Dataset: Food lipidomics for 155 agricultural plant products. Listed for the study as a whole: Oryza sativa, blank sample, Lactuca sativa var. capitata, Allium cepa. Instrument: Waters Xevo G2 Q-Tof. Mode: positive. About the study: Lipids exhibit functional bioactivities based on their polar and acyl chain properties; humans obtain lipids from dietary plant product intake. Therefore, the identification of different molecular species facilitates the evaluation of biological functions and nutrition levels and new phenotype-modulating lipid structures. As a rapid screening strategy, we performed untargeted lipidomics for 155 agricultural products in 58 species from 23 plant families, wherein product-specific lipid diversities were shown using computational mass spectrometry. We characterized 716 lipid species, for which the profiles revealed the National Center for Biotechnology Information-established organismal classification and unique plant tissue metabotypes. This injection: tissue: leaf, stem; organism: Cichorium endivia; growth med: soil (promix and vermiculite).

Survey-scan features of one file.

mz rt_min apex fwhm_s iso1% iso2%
149.025 0.04 5.6e2 2 - -
149.931 0.05 8.5e2 4 - -
171.152 0.08 3.1e2 2 - -
129.105 0.08 4.0e2 3 - -
182.989 0.11 3.5e2 3 - -
190.957 0.13 5.9e2 5 - -
155.106 0.13 5.0e2 1 - -
188.958 0.14 7.5e2 1 - -
171.151 0.15 4.4e2 2 - -
149.025 0.15 4.7e2 2 - -
129.105 0.16 4.4e2 1 - -
190.961 0.16 6.9e2 3 - -
149.930 0.18 6.0e2 5 - -
190.957 0.18 5.0e2 4 - -
155.977 0.19 3.5e2 2 - -
170.126 0.19 4.3e2 4 - -
197.002 0.20 5.2e2 4 - -
118.088 0.20 4.0e2 1 - -
391.279 0.20 3.3e2 2 - -
149.933 0.21 6.0e2 4 - -
188.956 0.21 9.1e2 2 - -
147.931 0.21 8.3e2 12 - -
493.105 0.23 3.6e2 1 - -
483.132 0.24 1.4e3 5 - -
184.084 0.24 7.4e2 2 - -
509.129 0.24 6.3e2 7 - -
219.031 0.24 4.7e2 2 - -
147.934 0.24 4.3e2 5 - -
429.236 0.24 3.7e2 2 - -
483.124 0.24 1.5e3 5 - -
529.054 0.24 1.0e3 3 - -
500.163 0.24 8.8e2 4 - -
605.171 0.24 8.2e2 6 - -
165.053 0.24 2.9e2 5 - -
155.154 0.25 1.1e3 5 - -
243.099 0.25 4.0e2 6 - -
413.119 0.26 1.4e3 4 17 17
233.078 0.26 1.1e3 4 - -
195.121 0.26 9.6e2 5 - -
307.079 0.26 7.4e2 2 - -
287.057 0.26 7.4e2 2 - -
139.915 0.26 6.4e2 4 - -
151.098 0.26 4.8e2 4 - -
501.158 0.26 4.7e2 4 - -
138.055 0.26 3.9e2 4 - -
145.050 0.26 3.9e2 6 - -
453.353 0.26 3.2e2 2 - -
118.086 0.27 8.2e2 5 - -
413.164 0.27 7.3e2 4 - -
335.110 0.27 6.4e2 4 - -
521.090 0.27 6.1e2 4 - -
180.085 0.27 4.2e2 6 - -
317.106 0.27 4.1e2 4 - -
279.094 0.27 3.8e2 5 - -
166.090 0.27 3.0e2 5 - -
305.063 0.28 1.5e3 3 - -
492.104 0.28 1.1e3 2 - -
195.124 0.28 8.7e2 5 - -
425.156 0.28 8.1e2 4 - -
256.132 0.28 7.4e2 4 - -
319.113 0.28 6.1e2 5 - -
213.107 0.28 5.8e2 5 - -
127.040 0.28 4.6e2 4 - -
189.038 0.29 1.1e3 5 - -
466.166 0.29 8.8e2 8 - -
183.103 0.29 6.2e2 4 - -
412.149 0.29 5.8e2 5 - -
565.177 0.29 5.7e2 6 - -
343.148 0.29 5.2e2 3 - -
363.133 0.29 4.8e2 2 - -
263.126 0.29 4.4e2 3 - -
319.137 0.29 4.2e2 5 - -
260.098 0.29 4.0e2 5 - -
227.132 0.29 3.6e2 4 - -
261.109 0.30 1.5e3 3 - -
413.106 0.30 7.3e2 4 - -
409.161 0.30 6.5e2 4 - -
624.135 0.30 6.3e2 5 - -
235.158 0.30 4.6e2 5 - -
425.164 0.30 4.0e2 3 - -
305.092 0.30 3.6e2 5 - -
130.159 0.30 3.6e2 3 - -
200.064 0.30 3.3e2 5 - -
238.094 0.31 5.9e2 4 - -
267.118 0.31 5.0e2 5 - -
431.169 0.31 4.5e2 5 - -
225.112 0.31 4.3e2 5 - -
489.197 0.31 3.4e2 6 - -
463.090 0.31 3.3e2 4 - -
411.142 0.32 1.4e3 7 - -
217.070 0.32 8.6e2 6 - -
253.142 0.32 7.1e2 6 - -
444.202 0.32 7.0e2 7 - -
167.106 0.32 6.7e2 4 - -
191.141 0.32 5.6e2 7 - -
223.133 0.32 5.1e2 6 - -
165.097 0.32 3.7e2 5 - -
261.112 0.33 1.5e3 3 - -
327.157 0.33 1.2e3 3 - -
172.134 0.33 9.2e2 4 - -
207.137 0.33 8.8e2 7 - -
155.109 0.33 7.6e2 6 - -
182.188 0.33 5.7e2 4 - -
191.146 0.33 4.2e2 6 - -
209.115 0.33 3.9e2 5 - -
215.136 0.33 3.6e2 4 - -
270.175 0.33 3.4e2 6 - -
170.131 0.33 3.3e2 7 - -
109.101 0.33 3.1e2 3 - -
259.101 0.34 1.0e3 3 - -
197.106 0.34 8.5e2 4 - -
214.181 0.34 8.3e2 3 - -
311.184 0.34 7.9e2 4 - -
645.293 0.34 5.0e2 4 - -
155.104 0.34 3.7e2 7 - -
169.087 0.34 3.3e2 4 - -
267.155 0.34 3.2e2 4 - -
198.155 0.35 7.7e2 3 - -
233.155 0.35 6.6e2 3 - -
734.246 0.35 5.0e2 6 - -
163.135 0.35 4.8e2 3 - -
213.113 0.35 4.3e2 5 - -
177.129 0.35 3.4e2 6 - -
397.253 0.36 5.2e2 4 - -
227.128 0.36 4.7e2 2 - -
735.232 0.36 4.7e2 3 - -
578.349 0.36 3.4e2 2 - -
159.119 0.36 3.0e2 2 - -
241.145 0.36 5.2e2 3 - -
193.128 0.36 4.8e2 4 - -
287.052 0.36 4.4e2 3 - -
180.151 0.36 4.3e2 4 - -
181.122 0.37 7.6e2 6 - -
293.204 0.37 4.8e2 4 - -
183.134 0.37 3.6e2 4 - -
247.129 0.37 3.1e2 1 - -
643.289 0.37 3.0e2 7 - -
215.163 0.37 1.6e3 7 - -
363.253 0.37 7.8e2 5 - -
212.165 0.37 3.8e2 3 - -
147.926 0.37 6.4e2 2 - -
253.183 0.37 6.3e2 4 - -
237.147 0.37 5.0e2 2 - -
197.002 0.37 3.9e2 3 - -
251.159 0.37 3.9e2 4 - -
311.179 0.38 1.1e3 3 - -
177.122 0.38 4.8e2 1 - -
227.182 0.38 4.8e2 2 - -
199.170 0.38 3.2e2 2 - -
273.186 0.38 4.3e2 5 - -
239.170 0.38 3.3e2 2 - -
755.166 0.38 3.2e2 3 - -
111.089 0.38 2.9e2 1 - -
197.114 0.39 9.8e2 2 - -
291.200 0.39 5.3e2 2 - -
209.152 0.39 5.1e2 2 - -
297.171 0.39 4.4e2 1 - -
249.148 0.39 3.5e2 3 - -
165.126 0.39 3.4e2 2 - -
279.157 0.39 3.3e2 2 - -
257.130 0.39 6.9e2 3 - -
146.981 0.39 3.4e2 3 - -
600.211 0.40 1.5e3 1 - -
291.194 0.40 1.2e3 6 - -
269.171 0.40 1.1e3 3 - -
734.248 0.40 5.9e2 2 - -
255.153 0.40 3.3e2 2 - -
227.125 0.40 3.2e2 3 - -
233.154 0.41 7.2e2 3 - -
163.107 0.41 5.0e2 2 - -
137.131 0.41 3.9e2 4 - -
139.114 0.41 3.7e2 3 - -
159.115 0.41 3.1e2 1 - -
119.084 0.41 3.1e2 3 - -
141.092 0.41 2.9e2 3 - -
177.127 0.41 4.9e2 4 - -
149.132 0.41 4.8e2 7 - -
272.187 0.41 4.1e2 2 - -
229.142 0.41 3.6e2 1 - -
215.160 0.42 8.5e2 2 - -
193.158 0.42 4.7e2 4 - -
163.113 0.42 4.1e2 4 - -
221.155 0.42 3.9e2 2 - -
415.175 0.42 3.8e2 1 - -
155.108 0.42 3.3e2 4 - -
302.077 0.42 4.7e2 2 - -
211.169 0.42 4.5e2 2 - -
363.259 0.42 3.2e2 1 - -
228.197 0.43 1.6e3 6 17 -
133.100 0.43 4.8e2 4 - -
182.982 0.43 4.7e2 1 - -
193.154 0.43 4.5e2 2 - -
237.147 0.43 1.4e3 7 - -
272.193 0.43 6.1e2 1 - -
253.178 0.43 4.0e2 3 - -
190.957 0.44 7.0e2 6 - -
213.148 0.44 6.5e2 3 - -
146.978 0.44 2.9e2 3 - -
139.111 0.45 4.2e2 2 - -
149.025 0.45 3.7e2 3 - -
311.181 0.45 4.6e2 2 - -
244.185 0.45 4.0e2 2 - -
149.931 0.46 6.8e2 4 - -
238.151 0.46 3.1e2 3 - -
309.201 0.46 5.6e2 1 - -
175.147 0.46 3.9e2 2 - -
239.161 0.46 3.4e2 2 - -
199.181 0.47 1.0e3 4 - -
135.116 0.47 4.0e2 1 - -
188.958 0.47 6.9e2 8 - -
137.127 0.47 3.4e2 3 - -
237.144 0.48 1.4e3 2 - -
171.146 0.48 6.6e2 1 - -
211.132 0.48 5.7e2 3 - -
165.130 0.48 4.2e2 1 - -
233.152 0.48 3.8e2 2 - -
169.120 0.48 3.8e2 3 - -
197.000 0.48 3.7e2 3 - -
123.082 0.48 3.1e2 2 - -
177.053 0.48 3.0e2 3 - -
182.984 0.48 3.7e2 2 - -
155.973 0.48 3.6e2 3 - -
255.160 0.49 7.5e2 5 - -
182.121 0.49 3.4e2 3 - -
269.083 0.49 3.4e2 2 - -
197.112 0.49 3.3e2 2 - -
169.125 0.50 7.6e2 2 - -
190.959 0.50 7.5e2 2 - -
291.188 0.50 7.0e2 2 - -
162.136 0.50 3.6e2 3 - -
283.181 0.50 3.0e2 4 - -
180.149 0.50 8.8e2 3 - -
187.138 0.50 3.4e2 2 - -
283.157 0.51 6.6e2 1 - -
197.002 0.51 5.2e2 6 - -
170.128 0.51 4.9e2 4 - -
147.932 0.52 7.8e2 5 - -
149.022 0.52 4.4e2 5 - -
146.978 0.54 4.8e2 4 - -
169.122 0.55 5.6e2 5 - -
188.954 0.55 3.4e2 2 - -
249.205 0.55 1.2e3 6 - -
199.177 0.55 4.3e2 1 - -
204.137 0.55 3.7e2 1 - -
317.207 0.56 4.4e2 4 - -
327.204 0.56 3.2e2 1 - -
170.126 0.56 4.8e2 3 - -
147.928 0.59 8.4e2 3 - -
173.156 0.59 3.0e2 3 - -
144.982 0.60 9.9e2 16 - -
351.258 0.60 3.0e2 3 - -
149.928 0.61 7.8e2 4 - -
257.190 0.61 3.6e2 2 - -
225.197 0.62 1.2e3 3 - -
225.188 0.62 7.3e2 2 - -
118.085 0.62 4.8e2 3 - -
269.204 0.63 5.4e2 4 - -
275.201 0.64 5.2e2 3 - -
351.247 0.64 4.9e2 2 - -
199.162 0.64 4.1e2 2 - -
149.024 0.65 3.0e2 5 - -
146.980 0.65 1.3e3 1 - -
147.931 0.66 8.6e2 5 - -
214.148 0.66 3.5e2 1 - -
170.121 0.66 3.1e2 2 - -
181.127 0.67 6.5e2 3 - -
169.089 0.67 4.2e2 1 - -
171.151 0.67 3.8e2 2 - -
295.189 0.68 5.7e2 2 - -
343.226 0.68 5.1e2 3 - -
170.132 0.68 4.3e2 5 - -
288.294 0.68 2.9e2 2 - -
179.137 0.68 4.2e2 2 - -
295.180 0.70 1.0e3 2 - -
196.999 0.70 3.7e2 7 - -
295.194 0.70 1.0e3 2 - -
155.971 0.70 4.2e2 3 - -
351.253 0.70 4.1e2 3 - -
401.308 0.72 3.3e2 4 - -
181.122 0.73 1.2e3 8 - -
269.194 0.73 6.2e2 1 - -
179.144 0.73 2.9e2 4 - -
188.958 0.73 7.1e2 11 - -
288.298 0.73 5.2e2 3 - -
171.147 0.73 4.3e2 3 - -
146.984 0.73 3.2e2 2 - -
275.194 0.74 3.5e2 2 - -
365.259 0.74 4.8e2 1 - -
202.123 0.75 2.9e2 3 - -
401.301 0.75 3.1e2 1 - -
181.126 0.76 7.2e2 2 - -
197.004 0.76 4.3e2 3 - -
365.271 0.76 4.2e2 4 - -
398.285 0.76 3.2e2 2 - -
400.306 0.77 9.8e2 8 - -
343.218 0.77 3.9e2 2 - -
182.987 0.77 3.5e2 3 - -
144.979 0.78 8.2e2 2 - -
268.193 0.78 5.5e2 5 - -
267.183 0.79 1.5e3 5 - -
244.263 0.79 7.5e2 3 - -
343.227 0.79 6.1e2 2 - -
218.152 0.79 3.5e2 1 - -
170.129 0.80 3.8e2 4 - -
227.064 0.81 8.9e2 7 - -
147.925 0.81 7.4e2 2 - -
190.954 0.81 7.1e2 4 - -
400.303 0.82 3.8e2 2 - -
171.097 0.82 3.2e2 2 - -
288.288 0.82 1.1e3 4 - -
190.959 0.82 5.9e2 8 - -
209.151 0.83 4.1e2 1 - -
196.997 0.83 4.5e2 2 - -
182.983 0.83 3.7e2 2 - -
170.129 0.85 6.7e2 3 - -
241.202 0.85 5.1e2 3 - -
182.987 0.85 3.9e2 1 - -
343.233 0.85 3.7e2 3 - -
146.982 0.86 3.8e2 1 - -
190.953 0.87 5.4e2 1 - -
182.124 0.87 4.5e2 2 - -
188.958 0.88 8.2e2 8 - -
144.982 0.88 6.9e2 2 - -
147.931 0.88 6.8e2 8 - -
190.961 0.90 4.3e2 2 - -
153.121 0.90 3.8e2 2 - -
146.982 0.90 3.4e2 2 - -
144.985 0.91 5.3e2 2 - -
118.087 0.91 4.2e2 3 - -
171.152 0.91 6.2e2 1 - -
170.125 0.91 3.1e2 3 - -
182.984 0.91 4.4e2 1 - -
197.002 0.92 5.2e2 3 - -
144.978 0.92 4.0e2 3 - -
196.998 0.93 3.7e2 4 - -
182.123 0.94 3.8e2 1 - -
220.165 0.94 3.0e2 2 - -
599.422 0.94 3.7e2 2 - -
146.980 0.95 3.8e2 3 - -
170.130 0.96 4.8e2 3 - -
181.118 0.96 1.4e3 4 - -
149.931 0.96 8.3e2 9 - -
171.141 0.97 3.9e2 2 - -
221.121 0.98 4.2e2 1 - -
118.084 0.98 4.8e2 3 - -
294.213 0.99 2.9e2 2 - -
144.983 1.00 1.1e3 3 - -
147.932 1.00 8.8e2 2 - -
228.171 1.00 5.6e2 2 - -
617.417 1.00 3.6e2 2 - -
190.958 1.03 9.0e2 4 - -
144.978 1.05 3.6e2 3 - -
601.422 1.05 3.3e2 1 - -
170.128 1.05 4.6e2 2 - -
155.976 1.05 3.0e2 3 - -
188.959 1.08 6.5e2 2 - -
279.091 1.08 4.4e2 3 - -
203.107 1.09 3.6e2 2 - -
327.235 1.09 5.0e2 2 - -
327.229 1.10 8.2e2 2 - -
170.124 1.10 6.7e2 2 - -
161.091 1.10 3.3e2 3 - -
170.132 1.10 5.3e2 2 - -
118.085 1.10 4.1e2 6 - -
147.932 1.11 9.1e2 13 - -
146.980 1.11 3.7e2 3 - -
309.217 1.11 3.4e2 2 - -
601.413 1.11 7.3e2 1 - -
391.266 1.12 4.5e2 3 - -
147.927 1.12 5.0e2 2 - -
299.227 1.12 3.3e2 2 - -
197.003 1.15 2.9e2 2 - -
188.957 1.16 7.3e2 6 - -
277.215 1.16 7.0e2 2 - -
207.157 1.16 3.9e2 1 - -
373.252 1.17 6.8e2 5 - -
277.219 1.18 7.2e2 2 - -
188.955 1.19 9.1e2 2 - -
391.267 1.19 6.1e2 5 - -
144.982 1.19 6.8e2 1 - -
170.129 1.20 4.5e2 12 - -
197.006 1.20 6.1e2 2 - -
149.023 1.20 6.5e2 1 - -
701.338 1.20 4.9e2 1 - -
144.984 1.21 4.9e2 1 - -
453.292 1.21 3.5e2 3 - -
615.390 1.22 3.4e2 4 - -
146.979 1.22 2.9e2 2 - -
219.175 1.23 3.8e2 3 - -
277.217 1.23 7.6e2 1 - -
515.326 1.23 4.7e2 2 - -
696.404 1.23 4.5e2 2 - -
118.087 1.23 4.1e2 4 - -
677.360 1.23 4.0e2 2 - -
293.210 1.23 3.4e2 4 - -
299.226 1.24 6.1e2 2 - -
601.395 1.24 3.7e2 1 - -
701.344 1.24 2.9e2 2 - -
497.308 1.24 7.1e2 6 - -
188.958 1.24 6.7e2 3 - -
